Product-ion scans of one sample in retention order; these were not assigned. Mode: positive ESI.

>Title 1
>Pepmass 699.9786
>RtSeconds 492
      m/z intensità
-------------------
 134.1189       300
 193.0483       267
 209.9882        86
 284.8143       171
 340.7866       214
 344.2779       208
 369.0329       211
 394.9948       188
 431.0240       204
 496.0716       198
 556.1730       191
 561.5130       129
 561.9426       165
 563.3350       214
 603.4969       214
 658.4475       201
 697.1600       178
 699.9722       999

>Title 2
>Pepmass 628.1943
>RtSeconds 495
      m/z intensità
-------------------
 149.0434       107
 207.0339       123
 223.0632       485
 224.0613       158
 225.0408       209
 267.0008       255
 267.9993       172
 281.0524       272
 282.0519       130
 285.0081       489
 299.0617       314
 341.0182       167
 355.0704       999
 356.0696       376
 357.0671       129
 359.0281       215
 360.0247       135
 371.1014        98

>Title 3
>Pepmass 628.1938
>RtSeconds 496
      m/z intensità
-------------------
 207.0333        95
 223.0634       518
 224.0657        87
 225.0427       203
 266.9991       208
 267.9993        59
 268.9846        60
 281.0511       177
 285.0082       430
 299.0616       407
 300.0652       110
 341.0158       142
 355.0694       999
 356.0712       375
 357.0677       213
 359.0274       143
 371.1008       101
 429.0876        85

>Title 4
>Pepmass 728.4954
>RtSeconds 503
      m/z intensità
-------------------
 191.9080       188
 220.9666       191
 235.1360       273
 246.0732       115
 284.8115       333
 285.8263       115
 385.8470       115
 400.7270       170
 405.9489       230
 416.2307       165
 427.2715       188
 432.7903       117
 451.1152       156
 480.8819       126
 515.8278       138
 560.1971       115
 726.0480       156
 728.4978       999

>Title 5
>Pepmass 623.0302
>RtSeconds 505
      m/z intensità
-------------------
 290.9249        63
 291.9410        56
 311.9485        55
 329.9596        78
 331.9523       165
 351.9595        89
 393.9684       258
 411.9798        60
 413.9771       152
 415.9750       119
 455.9882       239
 475.9944       275
 477.9909       389
 478.9827        60
 540.0061       999
 541.0062       145
 558.0142       317
 623.0319       999

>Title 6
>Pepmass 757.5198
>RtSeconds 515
      m/z intensità
-------------------
 190.0417       119
 242.8367       132
 249.1069       111
 299.0656       127
 317.1481       120
 361.1959       104
 382.7693       112
 384.7589       107
 452.3160       119
 493.8075       127
 519.0942       106
 549.6477       109
 617.5854        96
 716.8679       112
 719.0067       130
 754.5092       104
 754.7296       151
 757.5114       999

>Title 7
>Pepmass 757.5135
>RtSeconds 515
      m/z intensità
-------------------
 147.0555       163
 181.1255       140
 181.9497        91
 216.9306        96
 219.2026        89
 279.1465       118
 284.8107       153
 315.1905        96
 317.2129        96
 371.9283       115
 427.8616        88
 428.1680        80
 564.4808        85
 589.0908        80
 617.5453        84
 619.5300        85
 672.8663        79
 757.5209       999

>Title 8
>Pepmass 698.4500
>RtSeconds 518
      m/z intensità
-------------------
  97.1016       166
 162.9999       162
 184.8854       132
 190.8970       326
 196.8581       132
 225.8847       134
 227.1372       151
 311.1162       142
 352.8113       129
 362.9166       142
 391.2207       186
 481.9219       118
 516.7318       151
 518.9650       131
 633.1553       118
 681.4946       164
 682.4799       153
 698.4543       999

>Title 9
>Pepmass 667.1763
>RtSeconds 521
      m/z intensità
-------------------
 147.0648       181
 149.0435       187
 167.0558       210
 221.0833       188
 225.0418       415
 239.0946       355
 266.9998       139
 281.0517       117
 285.0101       258
 299.0606       231
 341.0176       688
 342.0193       244
 343.0171       183
 355.0690       294
 359.0290       999
 360.0306       289
 361.0267       126
 429.0934       159

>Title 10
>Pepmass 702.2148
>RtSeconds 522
      m/z intensità
-------------------
 207.0299       107
 223.0637       511
 224.0655       115
 225.0444       231
 267.0002       159
 281.0532       243
 285.0112       248
 297.0824       131
 299.0615       536
 341.0145       272
 355.0669       999
 356.0682       392
 357.0652       255
 359.0279       463
 360.0274       155
 371.1001       259
 429.0842       274
 430.0918       102

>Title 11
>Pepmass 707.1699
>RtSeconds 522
      m/z intensità
-------------------
 223.0656        40
 224.0645        12
 225.0542        23
 282.0528        12
 287.0125        17
 299.0668        29
 301.0552        15
 341.0220        17
 355.0725        33
 356.0725        26
 357.0703        53
 358.0732        20
 359.0320        24
 359.0687        14
 361.0265        29
 373.0918        18
 431.0897        16
 707.1735       999

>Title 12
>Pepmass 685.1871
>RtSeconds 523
      m/z intensità
-------------------
 147.0698       242
 149.0466       273
 223.0616       558
 225.0517       173
 267.0045       178
 268.9926       153
 281.0468       238
 285.0159       356
 299.0669       297
 341.0161       354
 342.0200       155
 355.0736       999
 359.0283       483
 360.0326       177
 361.0237       196
 373.0764       162
 429.1009       377
 430.1018       153

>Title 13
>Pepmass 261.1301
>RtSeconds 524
      m/z intensità
-------------------
 187.0356        50
 217.1132        77
 221.8725        53
 261.1282       999

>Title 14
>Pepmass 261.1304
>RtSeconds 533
      m/z intensità
-------------------
  97.0804       999
 123.0535       586
 133.9757       572
 139.0461       710
 146.0994       434
 189.0920       537
 202.1058       392
 203.0460       496
 259.1494       227

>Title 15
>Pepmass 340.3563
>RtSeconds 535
      m/z intensità
-------------------
 149.1294        96
 151.1488        83
 163.1545        40
 186.1895       123
 200.8768        91
 228.2420       133
 238.8630        55
 249.9913       102
 297.3243        43
 298.3049        82
 340.3542       999

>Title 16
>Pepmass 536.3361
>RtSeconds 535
      m/z intensità
-------------------
 132.0889        84
 147.1114        67
 251.1270        92
 253.0413       687
 282.2780       272
 299.3004        94
 309.1048       606
 309.2079        79
 310.1053       113
 318.7747        66
 327.1295        79
 365.1679       999
 366.1684       187
 406.8037        92
 408.7776        68
 414.9851        87
 422.2230        69
 452.7787        90

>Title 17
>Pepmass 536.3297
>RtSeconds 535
      m/z intensità
-------------------
 173.0936       105
 225.0388       139
 226.0682        94
 245.0492        81
 253.0439       490
 254.0457        90
 262.1358        90
 281.2996        91
 282.2736       313
 299.3019       133
 309.1010       682
 310.1044       145
 312.9655        98
 321.0058        94
 325.1065        92
 365.1667       999
 366.1688       109
 367.0097        92

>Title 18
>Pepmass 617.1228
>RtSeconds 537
      m/z intensità
-------------------
 147.9918       219
 149.0426       255
 164.9244       177
 186.9626       195
 223.0611       364
 225.0612       307
 243.9370       185
 248.9176       260
 250.9088       193
 264.2647       161
 284.0413       169
 287.9487       177
 352.9463       278
 396.9431       177
 435.9867       195
 477.9962       294
 558.0143       336
 617.1189       999

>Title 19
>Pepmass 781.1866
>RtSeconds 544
      m/z intensità
-------------------
 149.0463        34
 217.1009        47
 225.0332        42
 281.0469        50
 285.0123        38
 298.0873        39
 342.0191        47
 345.0147        48
 345.1615        37
 355.0736       165
 356.0670       104
 357.0618        36
 373.0837        35
 373.1090        44
 416.0265        71
 511.1583        34
 779.4995        52
 781.1880       999

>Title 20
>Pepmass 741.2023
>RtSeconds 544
      m/z intensità
-------------------
 147.0661       206
 149.0457       267
 167.0517       150
 225.0399       310
 239.0904       332
 281.0504       468
 282.0474       148
 299.0596       999
 300.0656       183
 301.0574       120
 341.0140       391
 344.9741       139
 355.0698       136
 359.0253       402
 361.0231       183
 415.0306       294
 416.0326       156
 503.1086       129

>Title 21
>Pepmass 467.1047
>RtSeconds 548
      m/z intensità
-------------------
 135.0828       208
 140.0676       181
 153.0542       116
 214.9534        94
 257.1270        77
 282.7361       125
 297.0789       146
 299.1447       111
 329.9184       181
 428.9841        90
 467.0981       999

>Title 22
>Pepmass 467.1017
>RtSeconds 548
      m/z intensità
-------------------
 123.1202        58
 203.1424        34
 204.0847        34
 225.0510        26
 226.0423        29
 227.0446        33
 298.0685        24
 301.1406        77
 309.1624        62
 327.9852        58
 341.0320        37
 367.7935        52
 431.3971        31
 450.2573        73
 450.8188        29
 462.1944        31
 465.4594        58
 467.1020       999

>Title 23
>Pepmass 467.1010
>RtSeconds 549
      m/z intensità
-------------------
 149.0422        39
 175.1081        31
 177.2089        17
 177.8806        19
 225.0373        31
 250.1405        34
 255.0676        17
 267.1173        59
 346.2592        41
 352.1327        30
 376.1254        28
 409.0064        23
 447.2734        27
 465.2954        37
 467.1020       999

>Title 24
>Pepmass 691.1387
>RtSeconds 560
      m/z intensità
-------------------
 181.9465       122
 190.9098       116
 217.1097       169
 224.0654       132
 282.0567       122
 283.0477       118
 287.0085       144
 305.0152       105
 305.2482       145
 354.0894       103
 355.0719       103
 386.8204       105
 431.0779       277
 497.1279       128
 525.2098       122
 550.4963       213
 677.2916       171
 691.1410       999

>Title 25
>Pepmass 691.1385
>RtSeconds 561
      m/z intensità
-------------------
 205.1070       141
 209.1064       133
 226.0463       101
 281.0634        79
 283.0498        74
 295.1035       104
 299.0736        89
 300.0513        81
 336.7712       110
 355.0798        82
 368.9806        93
 373.1008        82
 376.2051        77
 392.1863        97
 478.9516        75
 506.3784       138
 644.4427        78
 691.1433       999

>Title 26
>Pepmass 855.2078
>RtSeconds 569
      m/z intensità
-------------------
 207.0363        85
 223.0626        74
 282.0458        67
 285.0058        63
 285.9990        72
 300.0616        77
 301.0589        80
 341.0234       134
 355.0698       211
 356.0762       224
 357.0752       169
 358.0714        61
 359.0716        67
 371.1011        98
 373.0996        66
 416.0330        74
 430.0983        62
 855.1996       999

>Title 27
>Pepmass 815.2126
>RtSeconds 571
      m/z intensità
-------------------
 147.0648       152
 149.0433       293
 167.0540       207
 221.0828       312
 225.0414       255
 239.0931       481
 266.9995       168
 281.0495       286
 285.0085       288
 299.0603       618
 300.0587       165
 341.0154       178
 344.9721       127
 355.0686       999
 356.0676       376
 357.0663       223
 359.0240       209
 415.0368       199

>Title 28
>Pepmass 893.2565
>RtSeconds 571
      m/z intensità
-------------------
 149.0453       103
 167.0569       177
 221.0854        98
 225.0563        92
 239.0938       130
 281.0528       136
 285.0042        76
 299.0610       333
 341.0200       174
 355.0702       999
 356.0716       383
 357.0697       242
 359.0276       357
 371.0989       185
 415.0351       112
 429.0883       139
 430.0885        97
 431.0791        99

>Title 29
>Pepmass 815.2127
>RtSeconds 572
      m/z intensità
-------------------
 147.0653       268
 149.0445       324
 167.0541       290
 221.0833       290
 225.0424       276
 239.0937       647
 266.9977       154
 281.0507       400
 285.0076       413
 299.0596       714
 300.0598       217
 344.9742       190
 355.0660       999
 356.0697       300
 357.0682       187
 359.0280       399
 400.9820       137
 415.0370       207

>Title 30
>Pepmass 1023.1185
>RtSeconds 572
      m/z intensità
-------------------
 260.1420       123
 281.0478       143
 343.0068        97
 359.0572        97
 400.1509       100
 423.1328       124
 440.9543       105
 543.1178        97
 595.0486        91
 853.1022        97
 855.2119       999
 856.1080       224
 856.2111       724
 857.2057       652
 858.2026       408
 859.1952       264
 860.2294        93
1019.0988        95

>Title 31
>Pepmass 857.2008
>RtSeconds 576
      m/z intensità
-------------------
 167.0577       242
 174.1033       115
 185.1114       139
 211.1011       130
 215.0852       139
 241.1825       161
 328.9371       161
 341.0179       139
 355.1247       132
 356.0603       132
 358.0610       121
 385.1852       165
 388.9870       167
 432.1159       126
 697.3263       130
 735.0186       139
 855.2067       999
 857.2032       639

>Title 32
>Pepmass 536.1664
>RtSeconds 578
      m/z intensità
-------------------
 149.0455       287
 167.0508       213
 168.0527        84
 221.0820       218
 239.0949       105
 281.0518       550
 281.2956        82
 282.0520       142
 282.2720       157
 283.0563        96
 299.0612       999
 300.0610       197
 344.9709       186
 345.9762       102
 359.0244       103
 415.0367       180
 416.0303       155
 417.0294        70

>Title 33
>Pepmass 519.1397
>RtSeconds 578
      m/z intensità
-------------------
 147.0685       306
 149.0483       582
 167.0558       401
 221.0834       159
 225.0433       177
 239.0970       205
 239.9806        95
 240.0951        96
 281.0528       768
 282.0503       245
 283.0387        99
 285.0219        92
 299.0589       999
 300.0625       181
 326.9709       166
 341.0214       123
 344.9754        96
 359.0346       107

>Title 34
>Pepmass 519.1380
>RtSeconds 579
      m/z intensità
-------------------
 149.0445       270
 167.0579       157
 168.0549        71
 207.0300        91
 221.0829        95
 225.0423       117
 239.0968        84
 265.0216        81
 281.0522       655
 283.0392       121
 299.0609       999
 300.0628       176
 301.0609       140
 326.9639       115
 344.9758       232
 345.9764        83
 359.0291       114
 415.0405        93

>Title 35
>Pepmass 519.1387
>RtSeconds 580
      m/z intensità
-------------------
 147.0659       151
 149.0431       285
 167.0517       231
 221.0817        97
 223.0639       111
 225.0466       102
 239.0945        91
 281.0500       668
 282.0492       147
 283.0240       100
 299.0602       999
 300.0599       170
 301.0602       138
 326.9644       136
 328.9601        90
 344.9749       164
 345.9759        85
 415.0306       116

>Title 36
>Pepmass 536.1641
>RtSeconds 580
      m/z intensità
-------------------
 147.0663       193
 149.0441       384
 167.0573       371
 223.0654       121
 225.0450       128
 239.0890       100
 281.0506       591
 282.0560       286
 283.0420       142
 299.0616       999
 300.0631       282
 301.0565       110
 326.9698       193
 341.0175       102
 344.9822       207
 359.0278        92
 415.0344       334
 416.0406       112

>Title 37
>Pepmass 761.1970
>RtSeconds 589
      m/z intensità
-------------------
 101.0603       186
 201.1264       138
 223.0632       399
 224.0629       285
 267.9952       154
 268.9868       141
 281.0528       167
 285.0164       397
 299.0566       240
 300.0577       148
 355.0685       999
 357.0735       228
 371.0786       157
 371.1120       162
 423.1505       148
 446.1221       136
 495.0210       152
 652.9294       147

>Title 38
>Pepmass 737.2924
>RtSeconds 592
      m/z intensità
-------------------
 239.1094        62
 307.2054        63
 313.1632        42
 337.1641        49
 359.0307        84
 370.9165        43
 371.1563        68
 457.2461       113
 458.2581       113
 476.2694        48
 569.2886        50
 569.3790       999
 570.3813       299
 571.3800       106
 581.0699        55
 674.9249        40
 733.3908        43
 735.4581        81

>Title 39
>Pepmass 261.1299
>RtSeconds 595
      m/z intensità
-------------------
 115.9632       563
 119.0824       740
 133.9712       651
 134.0435       563
 150.9753       326
 161.0470       629
 176.8566       503
 184.0883       829
 191.8871       318
 192.8662       563
 196.8676       644
 201.1610       525
 202.0648       400
 213.8851       585
 215.8956       503
 228.8934       999
 232.8539       607
 259.3261       215

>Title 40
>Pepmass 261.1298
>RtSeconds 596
      m/z intensità
-------------------
 115.9659        96
 116.9629        83
 130.0524       107
 178.9423       118
 184.0803        90
 194.8693        50
 202.8561        65
 215.8820       141
 224.0625       147
 227.8950        70
 228.8583        39
 229.8929        86
 235.8938        57
 261.1299       999

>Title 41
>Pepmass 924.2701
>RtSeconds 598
      m/z intensità
-------------------
 223.0603       131
 225.0459       100
 281.0475       155
 285.0066       139
 299.0584       189
 300.0557       108
 341.0168       158
 355.0658       999
 356.0670       382
 357.0639       249
 359.0255       279
 371.0981       379
 372.0931        99
 373.0934       120
 429.0828       367
 430.0871       118
 431.0824        91
 445.1151       170

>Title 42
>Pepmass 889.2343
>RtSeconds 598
      m/z intensità
-------------------
 147.0668       242
 221.0822       378
 225.0432       727
 239.0942       557
 240.0944       264
 281.0505       447
 285.0076       270
 299.0633       544
 300.0603       277
 341.0171       828
 342.0158       286
 355.0725       999
 356.0654       306
 359.0277       878
 360.0277       233
 400.9875       295
 429.0893       798
 431.0933       343

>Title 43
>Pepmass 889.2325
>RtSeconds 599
      m/z intensità
-------------------
 149.0433       260
 167.0527       424
 221.0834       426
 225.0415       288
 239.0941       558
 240.0964       191
 281.0488       338
 299.0596       683
 341.0165       455
 342.0175       226
 355.0694       999
 356.0728       214
 359.0246       801
 360.0250       242
 415.0353       230
 429.0870       598
 430.0853       342
 431.0797       195

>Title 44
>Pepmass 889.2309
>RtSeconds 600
      m/z intensità
-------------------
 167.0558       297
 221.0811       273
 225.0411       420
 239.0943       527
 267.0001       174
 281.0493       167
 285.0088       224
 299.0615       376
 341.0202       462
 343.0048       126
 355.0694       999
 356.0721       287
 357.0695       268
 359.0243       653
 360.0228       211
 415.0299       155
 429.0873       639
 430.0839       157

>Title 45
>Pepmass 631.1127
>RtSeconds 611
      m/z intensità
-------------------
 133.9739       154
 173.0236       142
 204.0888       157
 226.8620       146
 270.9999       117
 293.1288       175
 345.2028       189
 396.9909       122
 413.9951       113
 463.1418       159
 465.0533       130
 478.9506       144
 479.1543       148
 487.4207       150
 497.0097       126
 583.2668       128
 628.7405       128
 631.1049       999

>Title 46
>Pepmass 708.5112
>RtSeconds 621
      m/z intensità
-------------------
 243.1330        92
 356.0633       106
 384.1414       106
 439.2085       151
 495.2602       882
 495.4258       106
 496.2640       309
 551.3291       999
 552.3224       461
 553.3265       104
 607.3859       678
 607.4645        97
 608.3919       587
 663.4498       674
 663.5130       152
 664.4565       271
 706.1292        98
 706.4851       125

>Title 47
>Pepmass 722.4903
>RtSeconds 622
      m/z intensità
-------------------
 495.2623       131
 551.3342       157
 552.3299        67
 607.3937       123
 608.3972        48
 609.3982        46
 663.4543        94
 664.4603        75
 685.4347       999
 685.5338        37
 686.4296        41

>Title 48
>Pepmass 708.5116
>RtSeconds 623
      m/z intensità
-------------------
 219.0642        68
 249.0486        81
 421.0258        83
 439.1945       223
 495.2624       918
 496.2769       314
 497.2664        82
 551.3301       999
 552.3279       323
 553.3472        90
 591.2150        69
 607.3962       491
 608.3846       280
 644.0046        89
 663.4440       218
 664.4526       330
 665.4622        88
 706.4708        76

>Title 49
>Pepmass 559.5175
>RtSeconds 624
      m/z intensità
-------------------
 107.9631        85
 117.9601        89
 146.9113        67
 156.9920        66
 159.9683        81
 205.1159        70
 228.9270        64
 240.9373        78
 288.8719        85
 290.9605        71
 305.1583        96
 354.0121       120
 435.1386        80
 474.9482        88
 513.4034        68
 515.3222       120
 519.9761        83
 559.5117       999

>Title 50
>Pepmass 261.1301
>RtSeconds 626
      m/z intensità
-------------------
 115.9604        62
 118.9663        62
 132.9968       101
 175.1941        32
 176.1236        78
 193.8764        53
 212.1208        72
 215.8852        51
 220.1746        81
 232.1259        44
 256.8838        41
 259.1401        32
 261.1302       999

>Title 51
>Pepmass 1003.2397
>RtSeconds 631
      m/z intensità
-------------------
 239.0942       116
 268.9943       122
 299.0602       243
 300.0539        98
 341.0118        99
 355.0663       304
 356.0717       228
 357.0641       251
 358.0641       101
 359.0564       101
 361.0360       280
 371.1049       364
 374.1070       141
 375.0736        93
 429.0875       185
 430.0884       147
 431.0830       130
1003.2443       999

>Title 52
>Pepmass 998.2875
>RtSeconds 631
      m/z intensità
-------------------
 207.0308       166
 239.0932       246
 281.0545       189
 297.0832       194
 299.0580       281
 300.0569       183
 342.0156       122
 355.0682       999
 356.0660       237
 357.0766       246
 359.0322       277
 371.0980       473
 372.1007       221
 429.0890       417
 430.0909       135
 432.0977       125
 445.1156       203
 447.1170       307

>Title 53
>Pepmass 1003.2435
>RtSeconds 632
      m/z intensità
-------------------
 281.0479        90
 285.0080        60
 299.0591       199
 342.0317        57
 355.0670       279
 356.0690       218
 357.0700       167
 358.0679        75
 359.0414        66
 360.0233        73
 362.0292        53
 371.0994       151
 373.0997       151
 429.0866       150
 430.0891        61
 431.0856       113
 446.1148        72
1003.2415       999

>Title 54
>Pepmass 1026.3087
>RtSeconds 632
      m/z intensità
-------------------
 256.8478       142
 319.0190       173
 335.1541       145
 356.0593       182
 374.7840       192
 433.0738       219
 440.7706       169
 467.1046       409
 507.1003       405
 541.1197       999
 542.1178       580
 543.1118       415
 544.1208       178
 549.8485       192
 588.5320       145
 615.1459       489
 616.0338       194
1022.2062       322

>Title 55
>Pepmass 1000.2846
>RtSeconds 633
      m/z intensità
-------------------
 167.0592       133
 223.0644       272
 239.0948       158
 266.9961       168
 281.0490       157
 285.0087       134
 299.0645       163
 341.0152       289
 355.0667       999
 356.0682       470
 357.0657       217
 359.0262       274
 371.1008       293
 415.0330       148
 429.0861       381
 430.0893       176
 431.0782       129
 446.1189       154

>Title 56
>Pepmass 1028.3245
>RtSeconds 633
      m/z intensità
-------------------
 211.0148       148
 225.0564       125
 228.8848       136
 306.1170       170
 423.2314       181
 427.0025       117
 467.0917       246
 507.0984       297
 508.0900       137
 541.1251       999
 542.1230       365
 543.1163       176
 543.1566       122
 596.2235       158
 615.1425       334
 616.1310       260
 617.1381       137
 618.1425       149

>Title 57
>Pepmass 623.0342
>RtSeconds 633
      m/z intensità
-------------------
 153.0520       106
 169.9994        97
 247.9263       135
 268.9787        98
 331.9587       205
 349.9554       101
 353.9550       188
 393.9700       257
 416.9547       116
 434.9648        99
 437.2210       106
 456.0186       133
 475.9968       373
 477.9910       452
 494.0038       124
 540.0053       999
 558.0184       155
 623.0358       831

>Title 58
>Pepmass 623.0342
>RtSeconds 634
      m/z intensità
-------------------
 200.9792       118
 206.9701       165
 207.9940       148
 269.9289       140
 291.9433       158
 329.9601       122
 331.9509       123
 351.9620       218
 393.9731       509
 413.9699       118
 455.9859       262
 475.9926       140
 477.9920       568
 540.0086       999
 558.0248       223
 579.2725       161
 621.4179       123
 623.0320       696

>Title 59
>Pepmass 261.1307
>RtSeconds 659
      m/z intensità
-------------------
 115.9688       201
 116.9730       188
 176.9972       130
 178.0966       130
 192.9817       107
 230.8654       156
 243.1794        91
 259.1144       159
 261.1295       999

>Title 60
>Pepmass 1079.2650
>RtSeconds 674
      m/z intensità
-------------------
 223.0582       323
 225.0445       151
 267.9958       269
 268.9973       145
 301.0617       197
 354.9710       123
 355.0632       123
 357.0818       192
 365.0243       162
 371.1143       148
 431.0873       158
 462.9166       126
 507.1094       131
 914.9108       135
 947.0311       126
1039.0746       117
1077.2622       999
1079.2611       429

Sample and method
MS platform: maXis
Study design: Oculina patagonica corals and the pathogens Vibrio mediterranei and Vibrio coralliilyticus were studied alone and together, in petri-dish cultures and in coral experiments at 20 and 28 °C. Corals were uninfected, infected, or exposed to vibrios enclosed in dialysis membranes. The aim was to see how Vibrio competition changes coral metabolomes.
Run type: blank
Method: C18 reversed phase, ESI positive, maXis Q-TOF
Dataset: Metabolomes from O. patagonica - V. mediterranei - V. coralliilyticus co-cultures
Accession: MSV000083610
